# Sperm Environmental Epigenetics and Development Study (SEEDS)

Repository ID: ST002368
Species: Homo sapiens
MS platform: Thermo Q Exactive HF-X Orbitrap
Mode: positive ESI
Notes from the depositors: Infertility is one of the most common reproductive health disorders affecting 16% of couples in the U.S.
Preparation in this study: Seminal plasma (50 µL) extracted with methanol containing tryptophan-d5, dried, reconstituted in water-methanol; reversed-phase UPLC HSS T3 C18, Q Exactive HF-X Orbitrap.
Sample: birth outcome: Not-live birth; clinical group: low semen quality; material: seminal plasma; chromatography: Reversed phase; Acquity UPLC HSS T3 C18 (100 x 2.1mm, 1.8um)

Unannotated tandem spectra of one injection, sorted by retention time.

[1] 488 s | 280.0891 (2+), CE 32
     peak_mz       I(rel)
-------------------------
     54.3592            7
     84.0445          100
     84.9597            8
     86.0967           48
    107.0498           15
    120.0071            6
    136.0759           61
    158.0954            7
    166.0475           18
    188.0596           16
    202.0857            8
    206.0709           30
    224.5728           39
    231.0984           12
    233.5761            6
    247.1085           41
    250.1052           20
    275.1003            7
    286.0590           27
    289.0953           15
    289.6011            6
    299.0603            9
    303.0881           12
    330.0793            9
    350.1360           14
    356.0920           16
    402.0993           11
    448.1391           19

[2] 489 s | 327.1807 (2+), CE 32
     peak_mz       I(rel)
-------------------------
     76.8593            3
     82.7835            3
     91.0546            5
     98.9842           10
    103.0535            9
    107.0499            6
    110.0721           18
    120.0806            3
    127.7315            3
    131.0496            6
    156.0777            4
    174.9931            3
    263.1677            4
    272.1684           21
    272.6703            8
    281.1745           13
    286.1683            5
    295.1741           31
    295.6720           14
    304.1778           66
    304.2504            4
    304.6794           25
    311.6260            4
    318.1746           18
    318.6761            3
    327.1819          100
    434.2710            3

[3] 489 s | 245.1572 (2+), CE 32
     peak_mz       I(rel)
-------------------------
     70.0654           44
     84.9378           13
     84.9600           15
     86.0963           21
     87.0785           14
    104.1061           12
    113.0343           48
    114.1018           20
    120.0810           51
    164.8988           18
    175.1187           13
    183.9122          100
    199.9437           23
    201.9235           25
    202.8749           18
    203.8806           21
    206.1232           14
    212.9467           21
    213.9605           35
    217.0343           11
    217.9542           48
    218.8695           37
    220.8846           27
    227.1453           30
    231.0539           25
    231.9675           22
    236.1527           88
    236.6553           18

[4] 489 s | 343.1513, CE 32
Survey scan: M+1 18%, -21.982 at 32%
     peak_mz       I(rel)
-------------------------
    343.1515          100

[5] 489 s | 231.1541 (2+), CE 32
     peak_mz       I(rel)
-------------------------
     55.0544            7
     64.4526            4
     78.2996            4
     84.0810           14
     84.9601           10
    103.6209            4
    105.0347            5
    153.0666           25
    159.0125            7
    163.1166            5
    170.9116            6
    174.9004            6
    183.9129           11
    185.1104           10
    185.6159            9
    188.9244            7
    191.1487           10
    192.1196           10
    198.9104            4
    199.0211           14
    200.1551            6
    203.0184            7
    213.1436          100
    213.6460           25
    217.0341           22
    217.0750            6
    222.1474           25
    222.6512            6

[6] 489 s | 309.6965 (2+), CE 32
     peak_mz       I(rel)
-------------------------
     84.0808           62
     86.0966            7
    110.0714          100
    129.1028           15
    130.0500            9
    130.0863           18
    136.0759           23
    147.0766           21
    147.1132           15
    156.0771           28
    190.8736            7
    208.8842           11
    218.8686            9
    248.1523            7
    262.8920            9
    266.1619           21
    284.1724           27
    291.1590            8
    291.6878           28
    292.1807            9
    299.1995           26
    300.6909           72
    301.1931           28
    309.6958           71
    317.2080           25
    426.2762           16
    444.2832            7
    472.2838            8

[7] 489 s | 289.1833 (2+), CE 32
     peak_mz       I(rel)
-------------------------
     69.0701           29
     70.0656           14
     81.0702           26
     84.0808           13
     87.0554           15
    112.0879           12
    175.1201           20
    193.1158           36
    202.1214           56
    202.6231           13
    210.1401           17
    213.1132           32
    227.6572           26
    231.1388           12
    232.6522           14
    242.9306           14
    243.1784           57
    243.6791           12
    248.6729           12
    258.1640           16
    266.1808          100
    266.6823           36
    271.1630           18
    280.0938           13
    280.1646           54
    280.6660           23
    289.1839           78
    417.3053           13

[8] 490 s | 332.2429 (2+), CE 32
     peak_mz       I(rel)
-------------------------
     58.2409            8
     60.0811           10
     84.0803           17
     85.0284          100
    110.0726           14
    135.1169           11
    168.0427            9
    202.5865           11
    255.1573           29
    257.1952           12
    263.1730            9
    270.1330           10
    280.1931           23
    280.6979           10
    313.6829           14
    314.1875           17
    322.6894           25

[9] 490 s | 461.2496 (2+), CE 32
     peak_mz       I(rel)
-------------------------
     84.0445          100
     84.0807           31
     86.0964           62
    101.0712           29
    110.0714            8
    129.0670           17
    132.1025           38
    197.1292           21
    242.1539            8
    243.1342           24
    332.2225           10
    412.2221            8
    416.2875           15
    419.2554           31
    420.2600            8
    425.2267           15
    443.2308           24
    506.2960           15
    516.2766           11
    534.2886           17
    551.3145           19
    615.3019           11
    616.3257            8
    634.3536           10
    662.3406           41
    663.3239            8
    679.3727            8
    790.3994           20

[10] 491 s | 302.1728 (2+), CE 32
     peak_mz       I(rel)
-------------------------
     57.4675            6
     70.0653            8
     81.0699          100
     84.0822            8
     91.5481            6
     99.0805           68
    110.0708            9
    114.1033           39
    156.9935            8
    181.1022            6
    213.1532           11
    230.1939            6
    235.1237            8
    244.1274           28
    257.1396           13
    284.1684           11
    286.1836            8
    292.6805           16
    293.1740           13
    302.1749           19
    340.2277           16
    384.2153            9
    399.2799           28
    411.6175            7
    443.2655           17

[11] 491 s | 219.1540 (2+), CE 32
     peak_mz       I(rel)
-------------------------
     71.0857            4
     84.0807           12
     84.9596            8
     99.0803            6
    130.0860            5
    131.0852            9
    139.0993           32
    139.6002            4
    147.1146            6
    153.0969           22
    156.9915            5
    158.9949            5
    161.0112           10
    168.9921            3
    172.9825            5
    173.0112           10
    173.0486           15
    175.0019            9
    187.0016           34
    190.9959           12
    191.0589           11
    201.0463           11
    201.1426            4
    204.9684            5
    205.0120          100
    206.9797            6
    210.1484           15
    210.6482            5

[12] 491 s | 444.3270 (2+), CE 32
     peak_mz       I(rel)
-------------------------
     70.0651            3
     81.0701            8
     84.0808           20
     98.0963            7
     99.0802            4
    110.0716            3
    112.1122           37
    129.1385           10
    203.2230            5
    381.7835            3
    390.7824            5
    399.2989            3
    399.7944            9
    400.2562            5
    408.3089            6
    408.7986           12
    409.3011            4
    417.3123           14
    417.8067           14
    418.3005            3
    426.3192           30
    426.8142           17
    434.8102            3
    435.3219          100
    435.8240           40

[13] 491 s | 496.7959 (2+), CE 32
     peak_mz       I(rel)
-------------------------
     81.0700           10
     84.0446           11
     84.0809           54
     86.0965           26
    107.0486           11
    110.0717           38
    119.0492            9
    123.0447           12
    129.1017           18
    130.0869           19
    136.0760           13
    147.0445           10
    147.1132           25
    156.0772           12
    165.0543           12
    201.1242           23
    461.2888           15
    464.2971           10
    466.2807           19
    469.7808           13
    470.2803           13
    478.2710           17
    478.7834           26
    479.2942           40
    487.7900           65
    488.2936           32
    496.7950          100
    514.2720           15

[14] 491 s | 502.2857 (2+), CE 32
     peak_mz       I(rel)
-------------------------
     72.0810            9
     81.0699            8
     84.0445            9
     84.0809           14
     86.0968           13
    107.0494            7
    110.0716           31
    121.0646           20
    123.0446           12
    129.1032            8
    136.0757            7
    147.0457            9
    156.0785            9
    426.2769            9
    440.2805           10
    444.2877           10
    449.2887           23
    449.7940           10
    458.2969           41
    458.7963           23
    462.2805           10
    470.2780            7
    471.2870           30
    471.7826           15
    480.2896           77
    480.7920           41
    493.2845           10
    502.2852          100

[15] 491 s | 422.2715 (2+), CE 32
     peak_mz       I(rel)
-------------------------
     69.0703            9
     70.0652           41
     72.0805            9
     81.0703           19
     84.0815           11
     88.3286            8
    110.0716           24
    116.7453            8
    120.0801            8
    152.1074            8
    180.1030           10
    192.4350            8
    230.6962            9
    234.1474           16
    248.1645           39
    278.1841            8
    292.1914           15
    321.2020            9
    348.2125            8
    376.2508           18
    381.2508           10
    386.2569            9
    390.2322           21
    395.2553           32
    404.2668          100
    404.7672           24
    413.2674           96
    413.7717           36

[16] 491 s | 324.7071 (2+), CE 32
     peak_mz       I(rel)
-------------------------
     55.5182           13
     70.0654           24
     70.4349           13
     81.0703           12
     84.0809           23
    110.0716           26
    131.0861           14
    175.1202           19
    202.8746           24
    219.8714           18
    220.8837           20
    289.1800           17
    292.7025           27
    301.1992           25
    301.7033           19
    302.7869           27
    306.6987           84
    307.1938           49
    315.7035          100
    316.1972           32
    324.7049           91
    359.0765           14
    530.3454           13

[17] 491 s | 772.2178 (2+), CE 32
     peak_mz       I(rel)
-------------------------
    110.0714          100
    120.0808           53
    129.1026           40
    136.0756           22
    156.0748            8
    167.0840            6
    181.0590            8
    185.1611            6
    195.0829           10
    201.1190           11
    226.1156            7
    229.1134            5
    245.0731            9
    266.1172            5
    319.1357            8
    460.2732            5
    694.3252            5
    697.9888           15
    698.3033            6
    727.3705            9
    731.3786            8
    734.3712            5
    744.3586            8
    767.3650            6
    801.4020            5
    924.4853            6
   1521.3479           53
   1522.3525           35

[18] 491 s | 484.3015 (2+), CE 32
     peak_mz       I(rel)
-------------------------
     72.0805            2
     81.0704            2
     84.0451            3
     84.0810            8
     86.0967            7
     88.0400            3
    110.0714           17
    129.1027            3
    132.0770            6
    141.1028            2
    156.0771            7
    186.1247            2
    201.1241            9
    355.1883            3
    431.2894            2
    440.2776           15
    444.2877            4
    453.2892            3
    461.7973            3
    462.2984            4
    462.8069            4
    466.2881            8
    474.7774            4
    475.2889            2
    475.8014            3
    484.3033          100
    569.0059            3
    569.3333            4

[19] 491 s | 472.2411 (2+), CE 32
     peak_mz       I(rel)
-------------------------
     81.0696            6
     84.0809           21
     86.0964           20
     95.0599            7
    110.0716           22
    125.0960            5
    130.0861            5
    147.1121            5
    334.2388            5
    410.2803            5
    415.6948           14
    417.3107            7
    419.2472            5
    420.3142            5
    428.2906          100
    431.7998            7
    432.2996            5
    435.3243           12
    440.2666            5
    440.8063           16
    441.3126            6
    449.8075           11
    450.3117            5
    454.2714            6
    462.7957            8
    463.2813            9
    463.7723            5
    464.2999           11

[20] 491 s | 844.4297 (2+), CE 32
     peak_mz       I(rel)
-------------------------
    120.0807           32
    129.1022           34
    133.0614           30
    136.0759          100
    156.0783           12
    199.1816           15
    201.1239           13
    279.0988           16
    296.1256           34
    439.2307           14
    472.2981           18
    516.2835           13
    689.3376           15
    835.4207           13
    844.4183           66
    918.4365           25
    918.7441           27
    919.1215           18
    919.4630           13
    956.0858           26
    956.4926           39
    956.8211           30
    994.1553           32
    994.5164           15
    994.8659           13
   1026.8237           12
   1027.5312           16
   1154.0568           13

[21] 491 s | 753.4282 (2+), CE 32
     peak_mz       I(rel)
-------------------------
    110.0714          100
    111.0746            7
    120.0813           19
    129.1022           45
    130.0500            9
    136.0760           19
    147.0764            9
    156.0767            7
    185.1654            7
    195.0855            7
    201.1253           10
    215.1387            6
    266.1233            6
    381.1696           14
    381.6701            6
    465.3306           10
    583.3101            6
    694.3618            9
    694.8608            7
    705.3474            6
    743.8800            9
    744.3918           12
    744.9135            6
    747.0436            6
    753.4176           93
    800.9454            8
    824.4665           11
    923.4961            7

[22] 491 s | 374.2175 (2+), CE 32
     peak_mz       I(rel)
-------------------------
     70.0655            7
     80.9944            5
     84.0447           10
     84.0808           15
    102.0554            9
    110.0718           20
    116.0708           38
    120.0815            8
    129.1031            5
    130.0503            7
    231.1140            5
    280.3802            5
    356.2201            5
    374.2202          100
    426.2737            6

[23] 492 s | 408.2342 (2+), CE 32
     peak_mz       I(rel)
-------------------------
     84.0444           22
     86.0965          100
    101.0710           12
    129.0660            5
    132.1020           30
    145.0609            3
    171.1129            6
    197.1289            4
    198.0882            4
    213.1100            3
    222.1169            3
    228.1372            4
    230.6304            5
    245.1851            6
    286.1451            6
    312.1277            3
    315.1653            3
    408.2381           18
    443.2244            4
    460.2527            4
    554.2613            3
    571.2849            8

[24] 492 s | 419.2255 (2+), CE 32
     peak_mz       I(rel)
-------------------------
     86.0964          100
     87.1001            3
    132.1020           10
    143.1179            5
    171.1130            9
    297.1345            4
    339.6796            6
    452.1870            4
    498.1913            6
    565.2703            5
    593.2658            6
    611.2772            5
    667.3373            9
    678.3519            3
    706.3551            3
    724.3600           20
    725.3601            5

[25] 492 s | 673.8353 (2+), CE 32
     peak_mz       I(rel)
-------------------------
    101.0717           22
    102.0550           11
    110.0715          100
    120.0807           15
    129.1025           40
    130.0493           20
    136.0756           48
    147.0770           25
    183.1132           11
    201.1226           22
    226.1187            9
    227.0671           12
    237.1270           12
    243.1428           15
    356.1097           21
    441.1973           13
    446.2970            9
    469.1911           44
    582.2784           25
    649.2917           10
    666.3284           27
    673.8284           11
    765.3731           10
    793.3711           10
    793.7084           32
    794.0411           33
    794.3792           28
    794.7131           16

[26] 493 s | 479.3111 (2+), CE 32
     peak_mz       I(rel)
-------------------------
     72.0808           18
     81.0699           28
     84.0445           41
     84.0808          100
     86.0966           55
    101.0707           18
    110.0714           90
    129.0671           26
    129.1027           24
    130.0495           41
    130.0859           34
    147.1127           28
    156.0775           47
    185.0970           30
    201.1253           54
    203.1064           19
    279.1759           18
    297.1864           46
    315.1949           69
    333.2084           55
    350.2321           48
    364.1765           34
    434.2894           74
    456.8036           23
    461.2839           93
    469.7845           20
    470.2805           52
    470.7848           33

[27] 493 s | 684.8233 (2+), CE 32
     peak_mz       I(rel)
-------------------------
    101.0711           51
    110.0715           44
    129.0662           30
    171.1113           27
    197.1299           22
    198.0874           34
    201.0927           24
    214.1544           25
    216.0979           43
    240.0972           37
    242.1500           24
    257.1236           31
    312.1292           34
    353.1819           33
    443.2264           25
    452.2516           26
    526.2576           27
    536.2489           25
    553.2750           25
    554.2607           27
    571.2850           52
    573.3361           30
    639.3459           40
    648.3531           23
    649.3336           52
    656.3726           38
    666.3586          100
    667.3466           65

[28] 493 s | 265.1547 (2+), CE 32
     peak_mz       I(rel)
-------------------------
     59.0219           16
     67.0545           18
     84.9598           17
     96.5683           16
    110.0717           63
    110.6368           16
    129.6920           17
    156.0765           39
    171.0000           19
    190.8722           19
    202.9846           41
    213.0964           28
    220.9969           60
    224.1420           34
    232.9975           39
    233.1459           92
    242.1518           90
    247.1511           18
    251.0098           34
    256.1514           55
    256.6520           24
    265.1537          100

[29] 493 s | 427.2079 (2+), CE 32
     peak_mz       I(rel)
-------------------------
     86.0965           29
    212.0863            3
    218.0868            4
    227.0916           17
    227.5882            3
    234.5788            3
    241.0884            6
    282.1161            3
    282.6115            3
    283.1102            2
    291.1215           23
    291.6161           12
    305.1185           21
    305.6137           11
    314.1239           36
    314.6259            6
    340.1299            2
    347.6622           20
    348.1643            5
    353.1484            3
    361.6604            8
    362.1531            6
    370.6664           57
    371.1667           16
    409.6861            2
    418.2031            4
    418.6979            6
    427.2081          100

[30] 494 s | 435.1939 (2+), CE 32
     peak_mz       I(rel)
-------------------------
     84.0443           18
     86.0964          100
    101.0710           27
    171.1128            7
    220.0741           10
    226.0737           11
    235.0787           10
    290.1022           12
    298.1009           11
    298.6055            5
    299.1077           28
    299.6070            7
    304.1003           19
    312.6092           11
    313.1051           82
    313.6053           22
    340.6430            6
    354.0487            6
    355.6489           20
    369.6487           26
    370.1488            8
    376.1617           14
    376.6606            8
    382.1530            6
    391.1689           25
    391.6667           12
    426.1880            8
    467.1362           15

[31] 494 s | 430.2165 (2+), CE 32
     peak_mz       I(rel)
-------------------------
     86.0964           46
     87.0996            2
    110.0708            3
    171.1133            3
    284.1260            3
    294.1059            2
    298.1260            3
    308.1032            3
    316.6195            3
    350.6472            3
    354.6688            4
    355.1613            2
    364.1522            3
    364.6466            4
    373.1613            3
    373.6715            6
    407.1935            3
    411.2092            3
    421.1880            5
    430.2155          100
    437.2062            4
    483.2227            3
    565.2625            2
    611.2774            5
    678.3464            2
    724.3608            6
    837.4477           19
    838.4330            6

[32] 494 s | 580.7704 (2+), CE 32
     peak_mz       I(rel)
-------------------------
     86.0962            4
     87.0554            4
    110.0716            7
    113.0705            4
    120.0812          100
    121.0844            5
    183.1484            5
    249.1237           10
    255.1067            4
    267.1343           23
    320.6437            9
    355.1712            5
    369.1683           15
    369.6705            5
    391.1646            8
    411.7140           12
    412.2163            5
    526.2380            9
    549.7673           10
    550.2688            4
    612.2812            8
    623.2513            5
    640.2804           49
    641.2811           11
    684.2719           12
    822.4221           12
    850.4186           27
    851.4219           10

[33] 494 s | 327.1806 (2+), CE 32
     peak_mz       I(rel)
-------------------------
    107.0492           13
    110.0714           11
    119.0491           18
    123.0442           29
    147.0441           20
    160.0872            4
    165.0547           25
    220.1330            3
    222.1587            6
    272.1700            5
    281.1755           33
    281.6761           12
    295.1728            5
    304.1781          100
    304.6794           33
    316.2266            4
    327.1809           94
    334.2376           27
    335.2395            4
    443.3004            6
    489.3094            4

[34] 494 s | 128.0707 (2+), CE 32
     peak_mz       I(rel)
-------------------------
     51.9407            4
     55.0546            3
     57.0450           11
     70.0652            4
     82.0652           85
     84.0443            4
     84.0820            5
     86.0602            6
     95.0084            3
     96.9373            7
     97.0039            6
    100.0755           25
    110.0600            5
    113.0190           23
    114.9483            4
    115.0146          100
    128.0706           87
    132.9584            5
    133.0241           12

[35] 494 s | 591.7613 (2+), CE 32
     peak_mz       I(rel)
-------------------------
     86.0966            4
    110.0714            8
    120.0811            9
    392.1181            3
    519.2433            9
    519.7395            3
    538.7681            3
    548.2468            4
    561.2549            3
    569.7670          100
    570.2671           47
    645.2350            3

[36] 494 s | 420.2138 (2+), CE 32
     peak_mz       I(rel)
-------------------------
     86.0964          100
     87.1001           17
    132.1020           11
    143.1174            4
    171.1129            8
    340.1822            7
    354.6690            3
    498.1846            4
    499.1947            3
    566.2739            4
    594.2747            5
    612.2793            3
    668.3382            8
    679.3551            4
    707.3550            4
    724.3649            4
    725.3635           19
    726.3687            4

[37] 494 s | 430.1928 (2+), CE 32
     peak_mz       I(rel)
-------------------------
     86.0964          100
    110.0713            7
    171.1142            7
    284.1280            6
    294.1068            5
    308.1051            7
    316.6185            7
    340.6655            6
    350.6548            7
    354.6649           12
    355.1598            5
    364.1507            7
    364.6474            8
    373.1649            7
    373.6732           19
    386.2300            5
    407.1953            6
    411.2104            6
    421.1831           13
    421.6893            5
    437.2069            8
    483.2088            9
    565.2634            5
    566.2542            5
    611.2714           13
    724.3592           14
    837.4450           42
    838.4417           11

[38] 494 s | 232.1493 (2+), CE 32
     peak_mz       I(rel)
-------------------------
     70.0653           11
     71.0857           13
     81.0335           12
     85.0284           10
     99.0807            9
    112.0874           12
    114.1029           21
    130.1003            8
    131.0867            8
    132.0787           22
    133.0873            7
    143.0706           13
    145.0873           11
    152.0948           79
    152.5971           11
    166.0917           34
    175.0956            8
    175.1221            9
    183.9123           18
    200.1432           10
    201.0441            8
    201.9245            7
    202.1401           10
    209.1468           77
    209.6480           15
    217.9553           11
    223.1436           25
    232.1506          100

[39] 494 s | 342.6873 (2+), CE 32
     peak_mz       I(rel)
-------------------------
     84.0446           44
     86.0966          100
     87.0999            4
    101.0712           20
    129.0658           10
    145.0603            4
    171.1124            8
    184.0727            3
    198.0881            4
    208.1196            6
    213.1111           10
    216.0985            3
    222.1165            7
    228.1354            5
    230.6279            8
    240.0995            4
    297.1578            4
    312.1292            5
    315.1698            4
    332.1946            5
    408.1875            3
    425.2099            4
    426.2059            3
    443.2256            4
    460.2530            6
    571.2795            4

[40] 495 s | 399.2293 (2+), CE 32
     peak_mz       I(rel)
-------------------------
     84.0445           16
     86.0965          100
    101.0709            6
    110.0712            7
    129.0665            4
    132.1024           12
    171.1144            5
    197.1292            5
    201.1240            4
    216.0977            3
    240.0981            4
    255.1169            3
    286.1441            3
    315.1704            3
    320.1776            7
    443.2249            4
    554.2587            3
    571.2838            3

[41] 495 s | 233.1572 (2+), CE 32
     peak_mz       I(rel)
-------------------------
     70.0653            7
     71.0854            8
     84.9595            6
     99.0802            9
    112.0865            6
    114.1026           10
    130.0993            6
    131.0864           15
    152.0940            6
    153.1023          100
    153.6043           16
    155.0395            9
    159.0804            6
    167.1000           39
    167.6015            7
    173.0481           23
    175.1192           23
    176.1053            6
    201.0434           29
    201.0984            6
    205.0117            8
    209.6469            6
    210.1543            7
    215.1469           13
    219.0230           19
    224.1521           30
    224.6541            8
    233.1580           50

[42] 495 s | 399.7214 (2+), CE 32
     peak_mz       I(rel)
-------------------------
     84.0445           19
     86.0965          100
     87.1000            4
    101.0715            6
    110.0713            3
    129.0673            4
    132.1024           16
    171.1137            6
    197.1288            7
    228.1357            4
    240.0961            4
    311.6659            4
    320.1773            6
    353.1836            4
    554.2646            3

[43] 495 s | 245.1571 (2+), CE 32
     peak_mz       I(rel)
-------------------------
     69.0703            7
     70.0652           20
     81.0701            6
     86.0965          100
    112.0875            5
    113.0349           18
    114.1033           11
    120.0811           11
    145.0867            7
    158.1145           18
    175.1192            6
    180.1085           12
    183.9119           23
    187.1153           10
    194.1239            6
    199.9446            8
    202.8740            5
    213.9614            8
    214.1568           20
    217.9561           10
    218.8687           12
    220.8860            7
    227.1476           12
    231.9701            6
    236.1523           76
    236.2038            6
    236.6547           23
    245.1555           20

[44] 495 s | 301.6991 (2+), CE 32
     peak_mz       I(rel)
-------------------------
     81.0699            2
     83.0602            4
     84.0811           15
     93.0448            5
    110.0715           78
    111.0737            3
    121.0393            5
    139.0490            3
    156.0771            7
    255.1772            4
    256.1861            3
    269.6662            3
    270.1783            3
    278.1834           10
    278.6898            6
    279.1902            3
    284.1812            4
    292.1778            6
    292.6896           10
    293.1874            8
    301.6988          100
    336.2532            7
    419.3300            5
    420.3129           17
    421.3180            4
    465.3328           30
    466.3325            6

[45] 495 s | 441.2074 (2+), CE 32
     peak_mz       I(rel)
-------------------------
     64.4091           13
     70.0652           32
     84.0445           27
     84.0802           28
     86.0963           45
    110.0718           50
    142.9073           12
    299.3662           16
    423.2468           26
    426.1973          100
    432.2005           26
    528.8800           14
    535.2577           17
    829.4091           30
    859.4262           41

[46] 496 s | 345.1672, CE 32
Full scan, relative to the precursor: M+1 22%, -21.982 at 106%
     peak_mz       I(rel)
-------------------------
     81.0699            1
     84.0804            1
     86.0963            1
     90.0551            1
    107.0496            1
    110.0715            2
    112.1119            2
    123.0445            1
    165.0562            1
    216.0620            1
    252.1714            1
    296.9517            1
    345.1670          100

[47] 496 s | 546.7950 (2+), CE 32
     peak_mz       I(rel)
-------------------------
     84.0444           44
     84.0809           33
     86.0966           41
    101.0707           29
    110.0715          100
    120.0812           18
    129.1021           46
    136.0757           31
    145.0612           17
    165.0542           17
    173.0560           21
    182.0815           30
    201.1249           24
    226.1185           37
    227.1045           15
    233.1150           18
    244.1298           30
    272.1251           25
    412.1790           14
    416.2775           14
    514.2872           15
    537.7975           28
    546.7990           64
    693.4063           46
    803.4511           16
    804.4522           28
    821.4705           78
    822.4746           29

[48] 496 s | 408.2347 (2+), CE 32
     peak_mz       I(rel)
-------------------------
     84.0447           21
     86.0964          100
     92.0775            4
    101.0709           10
    129.0667            6
    132.1022           31
    171.1143            7
    185.1278            4
    213.6114            5
    245.1833            5
    408.2378           34
    460.2462            7
    571.2881            5

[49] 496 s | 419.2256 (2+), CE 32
     peak_mz       I(rel)
-------------------------
     78.6450            4
     86.0965          100
    132.1021           13
    136.1633            3
    143.1176            5
    163.4582            3
    171.1133           14
    198.7161            3
    222.0537            4
    297.1382            5
    302.7891            4
    339.6796            7
    401.1890            4
    452.1873            7
    498.1782            4
    593.2554            6
    611.2753            6
    667.3303            9
    678.3413            4
    724.3525           21
    725.3614            5

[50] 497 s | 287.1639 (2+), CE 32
     peak_mz       I(rel)
-------------------------
     60.0813           10
     81.0695            6
     84.0809            6
     85.0285          100
     86.0318           33
    110.0711            9
    125.0968            8
    126.0992            8
    129.0692            8
    143.0856            5
    145.1024            6
    167.0892            7
    169.1014           22
    181.1014            8
    183.1175           13
    202.8735            7
    209.1334           13
    211.1116           10
    218.8693           11
    220.8829           12
    223.1514            9
    227.1383           11
    228.1323           23
    229.1231           45
    241.1582            6
    251.1410           10
    269.1534           28
    278.1642            6

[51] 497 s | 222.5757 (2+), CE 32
     peak_mz       I(rel)
-------------------------
     84.0445            6
    207.0323            6
    225.0430          100
    227.0219           10
